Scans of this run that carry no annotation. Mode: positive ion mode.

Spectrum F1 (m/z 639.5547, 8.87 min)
639.555 6
637.538 7
637.397 2
636.426 2
621.545 4
608.522 2
607.525 6
399.288 3
398.291 23
397.285 100
357.288 2
356.276 6
355.274 34
353.221 2
311.286 4
311.174 2
283.251 18
255.217 6
255.101 2
251.108 2
213.056 2
209.059 3
205.027 2
197.061 3
169.028 3
153.030 2
137.035 2
123.020 2

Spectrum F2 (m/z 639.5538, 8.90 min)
639.552 7
637.540 2
637.406 1
637.306 2
621.535 1
608.532 1
607.526 5
399.296 2
398.291 24
397.287 100
356.279 7
355.274 21
355.235 1
353.259 1
339.206 2
338.159 1
337.160 1
311.285 3
283.253 14
255.218 2
255.108 1
237.094 2
213.056 3
209.066 2
197.058 1
181.066 1
169.028 1
132.962 1

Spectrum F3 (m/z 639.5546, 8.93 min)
639.556 7
637.541 5
636.400 1
621.545 2
608.530 1
607.526 5
399.296 4
398.289 20
397.287 100
357.280 1
356.278 6
355.274 23
311.281 3
311.171 1
283.252 7
283.135 1
269.128 1
255.217 2
237.092 1
213.054 3
211.076 1
209.063 1
197.058 3
183.045 1
177.067 1
153.029 1
137.035 2
123.016 2

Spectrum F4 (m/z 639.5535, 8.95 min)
639.558 7
637.534 2
637.354 2
636.146 2
622.556 1
621.543 2
608.538 2
607.531 5
399.295 3
398.289 21
397.286 100
356.277 4
355.274 20
339.205 1
312.290 1
311.289 2
297.152 1
284.258 2
283.251 9
255.219 3
255.105 2
237.091 2
221.097 2
213.057 3
197.061 2
193.063 1
169.028 2
123.016 2

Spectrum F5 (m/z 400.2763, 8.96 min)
400.276 100
311.281 7
267.107 5

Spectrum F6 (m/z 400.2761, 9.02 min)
400.277 100
398.282 4
267.108 6
197.062 6
193.072 4
123.015 5

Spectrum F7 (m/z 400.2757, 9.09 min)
400.276 100
398.257 5
197.062 6
181.065 7

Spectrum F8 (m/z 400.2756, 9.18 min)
400.277 100
315.179 5
183.044 5
123.015 6
107.941 5

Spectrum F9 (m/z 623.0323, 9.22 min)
623.032 100
558.016 30
541.008 11
540.005 89
477.987 30
475.992 17
457.981 5
455.984 17
415.966 11
413.972 12
395.961 4
393.966 19
351.954 8
333.941 4
331.945 11
329.949 4
311.939 5
290.918 5
289.933 7
287.936 4
125.966 4

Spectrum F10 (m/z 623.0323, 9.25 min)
623.032 100
559.019 6
558.016 35
541.008 15
540.005 99
477.987 36
475.990 23
457.981 6
455.983 19
415.967 18
413.972 13
395.959 4
393.964 23
373.957 5
353.950 5
351.951 8
349.956 4
333.940 4
331.945 12
311.937 4
309.942 4
291.926 5
290.917 5
289.931 8
287.937 4
274.920 4
125.967 4

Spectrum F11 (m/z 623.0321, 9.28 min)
623.033 100
559.019 4
558.015 36
541.007 13
540.004 89
478.989 5
477.986 38
475.990 23
457.980 8
455.982 19
415.968 14
413.971 15
411.975 5
395.959 4
393.964 28
373.956 5
353.946 5
351.953 8
333.940 4
331.947 12
329.949 5
311.937 5
309.943 4
290.915 7
289.933 7
274.920 4
269.924 6
125.965 5

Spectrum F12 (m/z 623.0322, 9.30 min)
623.031 100
558.014 29
541.008 8
540.005 89
477.986 34
475.992 17
457.978 6
455.984 17
415.967 10
413.971 11
395.960 4
393.965 18
353.946 4
351.952 8
331.945 11
289.934 6

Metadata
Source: Lyngbya sp.
MS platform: impact HD
Shrimp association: shrimp
Material: cyanobacterial biomass
Extract: dichloromethane-methanol (2:1)
Latitude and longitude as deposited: 10.41 S, 150.63 E
Setting: Papua New Guinea
Data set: Moorena bouillonii extracts
